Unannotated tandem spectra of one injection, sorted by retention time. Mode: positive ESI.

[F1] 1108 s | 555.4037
m/z=412.1416; rel=292
m/z=455.1992; rel=1000
m/z=456.1717; rel=659
m/z=468.7411; rel=387
m/z=490.7155; rel=471
m/z=491.0892; rel=283
m/z=494.7569; rel=399
m/z=496.2322; rel=816
m/z=511.2885; rel=628
m/z=530.8308; rel=324
m/z=543.4907; rel=290
m/z=550.7023; rel=318
m/z=552.7172; rel=296
m/z=553.7667; rel=294

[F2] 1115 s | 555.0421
m/z=338.1778; rel=443
m/z=395.8603; rel=509
m/z=432.9558; rel=655
m/z=454.1953; rel=616
m/z=455.2330; rel=1000
m/z=456.2188; rel=574
m/z=467.2302; rel=555
m/z=494.3394; rel=523
m/z=495.8673; rel=449
m/z=510.3308; rel=592
m/z=511.0478; rel=642
m/z=523.4250; rel=574
m/z=524.2388; rel=506
m/z=552.2725; rel=462

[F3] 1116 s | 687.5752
m/z=334.1476; rel=558
m/z=362.9406; rel=409
m/z=421.8658; rel=490
m/z=594.1805; rel=423
m/z=595.9108; rel=854
m/z=608.9766; rel=518
m/z=613.4287; rel=409
m/z=640.6894; rel=433
m/z=643.2499; rel=865
m/z=654.0533; rel=711
m/z=663.9928; rel=407
m/z=665.5539; rel=648
m/z=667.4904; rel=1000
m/z=677.8353; rel=500

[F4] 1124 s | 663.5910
m/z=336.1793; rel=266
m/z=337.1946; rel=92
m/z=339.1644; rel=73
m/z=495.1852; rel=251
m/z=496.2799; rel=121
m/z=549.2648; rel=283
m/z=551.2458; rel=932
m/z=552.2454; rel=370
m/z=604.0984; rel=73
m/z=606.8658; rel=77
m/z=607.3064; rel=1000
m/z=608.3856; rel=203
m/z=616.7400; rel=95
m/z=647.3084; rel=154

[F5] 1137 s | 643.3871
m/z=435.1783; rel=528
m/z=493.1668; rel=596
m/z=534.8968; rel=591
m/z=545.0233; rel=757
m/z=550.8632; rel=673
m/z=551.6805; rel=779
m/z=565.8274; rel=477
m/z=566.7148; rel=568
m/z=578.2748; rel=766
m/z=584.7089; rel=523
m/z=596.6156; rel=815
m/z=599.1674; rel=474
m/z=607.9452; rel=625
m/z=620.5833; rel=1000

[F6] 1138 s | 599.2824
m/z=332.0585; rel=807
m/z=344.9918; rel=591
m/z=487.7412; rel=458
m/z=527.5895; rel=541
m/z=544.9326; rel=685
m/z=553.4606; rel=855
m/z=555.2465; rel=928
m/z=558.0844; rel=848
m/z=570.3969; rel=551
m/z=574.7722; rel=812
m/z=577.2721; rel=602
m/z=579.4606; rel=489
m/z=580.0850; rel=507
m/z=594.8359; rel=1000

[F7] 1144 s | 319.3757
m/z=203.0035; rel=49
m/z=215.0582; rel=49
m/z=217.0490; rel=107
m/z=231.0164; rel=393
m/z=232.0654; rel=64
m/z=248.9539; rel=115
m/z=257.0909; rel=114
m/z=265.0598; rel=89
m/z=267.0157; rel=121
m/z=268.0160; rel=43
m/z=283.0843; rel=810
m/z=284.1153; rel=164
m/z=301.0759; rel=1000
m/z=302.1269; rel=195

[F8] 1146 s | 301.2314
m/z=187.0406; rel=70
m/z=215.0362; rel=78
m/z=217.0544; rel=122
m/z=231.0203; rel=52
m/z=241.1163; rel=49
m/z=265.0574; rel=133
m/z=283.1007; rel=1000
m/z=284.0336; rel=182

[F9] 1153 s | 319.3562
m/z=186.9628; rel=70
m/z=192.9935; rel=45
m/z=216.9895; rel=123
m/z=231.0257; rel=477
m/z=232.0097; rel=67
m/z=248.9905; rel=151
m/z=255.0595; rel=47
m/z=257.1030; rel=153
m/z=265.0016; rel=86
m/z=266.9813; rel=175
m/z=283.0590; rel=982
m/z=284.1296; rel=145
m/z=301.0896; rel=1000
m/z=302.0718; rel=136

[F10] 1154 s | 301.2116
m/z=186.9748; rel=47
m/z=216.9982; rel=103
m/z=240.9761; rel=62
m/z=255.0755; rel=72
m/z=265.0784; rel=149
m/z=283.0946; rel=1000
m/z=284.1164; rel=151

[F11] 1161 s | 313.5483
m/z=109.0528; rel=654
m/z=122.9893; rel=183
m/z=173.1125; rel=247
m/z=222.1154; rel=247
m/z=226.8659; rel=502
m/z=227.1340; rel=122
m/z=238.8968; rel=555
m/z=244.0833; rel=267
m/z=254.1469; rel=392
m/z=257.1788; rel=1000
m/z=258.2717; rel=193
m/z=281.2095; rel=393
m/z=296.3034; rel=199
m/z=296.8968; rel=265

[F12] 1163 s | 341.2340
m/z=109.0213; rel=781
m/z=319.6430; rel=143
m/z=322.1469; rel=1000

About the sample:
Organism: Fungi
Instrument: amaZon X
Preparation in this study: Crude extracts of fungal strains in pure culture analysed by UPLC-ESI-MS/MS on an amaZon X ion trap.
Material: crude extract of pure fungal culture
Setting: root endosphere isolate
Method: UPLC-ESI-MS/MS, amaZon X
Project: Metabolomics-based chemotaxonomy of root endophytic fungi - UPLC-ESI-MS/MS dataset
